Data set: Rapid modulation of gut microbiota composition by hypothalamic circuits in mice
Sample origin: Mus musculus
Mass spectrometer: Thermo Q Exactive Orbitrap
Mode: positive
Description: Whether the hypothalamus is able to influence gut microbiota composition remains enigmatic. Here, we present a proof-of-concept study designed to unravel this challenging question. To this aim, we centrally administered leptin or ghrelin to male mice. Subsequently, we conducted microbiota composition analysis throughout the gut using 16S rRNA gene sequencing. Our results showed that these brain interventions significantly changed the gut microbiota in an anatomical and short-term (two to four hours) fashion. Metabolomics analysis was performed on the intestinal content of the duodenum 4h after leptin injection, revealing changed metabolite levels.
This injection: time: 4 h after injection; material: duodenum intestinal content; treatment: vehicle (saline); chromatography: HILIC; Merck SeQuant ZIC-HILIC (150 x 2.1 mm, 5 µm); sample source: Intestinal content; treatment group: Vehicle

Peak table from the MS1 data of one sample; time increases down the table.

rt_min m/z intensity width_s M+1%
20.54 171.006 5.5e4 48 -
20.54 313.961 5.2e4 35 -
20.54 222.055 5.1e4 45 -
20.54 213.018 4.9e4 55 -
20.54 222.998 3.6e4 45 -
20.60 144.982 1.2e6 19 -
20.60 181.028 6.9e5 39 6
20.60 83.058 3.3e5 81 -
20.60 225.029 3.0e5 58 -
20.60 193.974 2.6e5 55 -
20.60 184.003 2.5e5 55 -
20.60 125.986 2.4e5 42 -
20.60 102.034 1.6e5 39 -
20.60 210.964 8.8e4 58 -
20.60 129.139 7.8e4 19 -
20.60 139.018 7.0e4 45 -
20.60 296.971 6.8e4 32 -
20.60 251.990 6.4e4 51 -
20.60 241.961 4.8e4 58 -
20.60 432.280 3.9e4 199 -
20.60 329.933 3.3e4 32 -
20.60 255.944 3.3e4 35 -
20.60 144.138 3.2e4 71 -
20.60 227.954 3.0e4 39 -
20.60 90.088 3.0e4 13 -
20.60 169.009 2.7e4 19 -
20.65 140.002 6.2e4 39 -
20.65 220.934 6.0e4 58 -
20.76 244.035 4.0e4 51 -
20.81 155.093 1.3e5 16 -
20.81 156.138 7.9e4 830 -
20.81 237.924 3.9e4 55 -
20.92 134.071 3.7e4 296 -
20.97 165.051 3.4e4 276 -
21.03 141.113 5.0e5 45 -
21.03 62.060 3.4e5 377 -
21.03 274.139 4.8e4 42 -
21.03 114.073 2.9e4 61 -
21.03 154.072 2.8e4 58 -
21.08 230.211 3.5e4 367 -
21.08 438.321 3.3e4 183 -
21.08 214.253 3.1e4 74 -
21.08 222.112 2.8e4 45 -
21.24 76.039 7.0e5 48 -
21.24 114.062 1.5e5 64 -
21.29 103.095 3.0e4 106 -
21.35 128.143 2.8e4 64 -
21.40 179.118 3.4e4 431 -
21.40 166.081 2.7e4 67 -
21.45 144.982 1.3e6 42 -
21.45 76.039 6.0e5 16 -
21.45 238.099 6.2e4 380 -
21.45 195.088 3.4e4 187 -
21.45 152.059 3.1e4 67 -
21.45 243.002 2.9e4 100 -
21.51 79.990 5.3e5 67 -
21.51 168.123 1.6e5 649 -
21.51 90.088 3.0e4 212 -
21.56 506.493 3.1e4 193 -
21.56 83.068 3.1e4 106 -
21.61 135.003 6.1e4 296 -
21.61 217.105 3.2e4 373 -
21.67 89.107 1.4e6 10 10
21.67 72.081 1.0e6 16 5
21.67 95.057 2.9e4 106 -
21.72 174.085 3.5e4 16 -
21.77 111.090 6.9e4 19 -
21.83 90.094 2.8e4 68 -
21.88 166.072 3.3e4 762 -
21.88 196.097 3.3e4 495 -
21.88 175.087 3.3e4 35 -
21.93 170.118 3.8e4 511 -
21.99 114.062 1.6e5 193 -
21.99 83.081 9.8e4 26 -
21.99 89.079 5.2e4 707 -
22.04 137.046 1.4e6 112 -
22.04 76.039 1.0e6 32 -
22.04 139.119 9.7e5 13 -
22.04 115.070 9.7e5 109 -
22.04 141.113 5.0e5 186 -
22.04 121.065 4.6e5 22 8
22.04 180.087 2.1e5 19 -
22.04 147.113 1.8e5 13 -
22.04 133.032 1.2e5 29 -
22.04 229.155 9.6e4 22 -
22.04 142.948 9.0e4 186 -
22.04 175.107 7.3e4 22 -
22.04 222.149 6.5e4 116 -
22.04 152.054 6.2e4 52 -
22.04 114.034 5.3e4 61 -
22.04 217.155 5.2e4 32 -
22.04 231.170 5.1e4 29 -
22.04 172.133 4.7e4 122 -
22.04 192.077 4.6e4 23 -
22.04 148.043 4.4e4 122 -
22.04 213.123 4.4e4 148 -
22.04 114.099 4.4e4 16 -
22.04 298.274 4.3e4 68 -
22.04 142.939 4.0e4 177 -
22.04 215.980 3.3e4 154 -
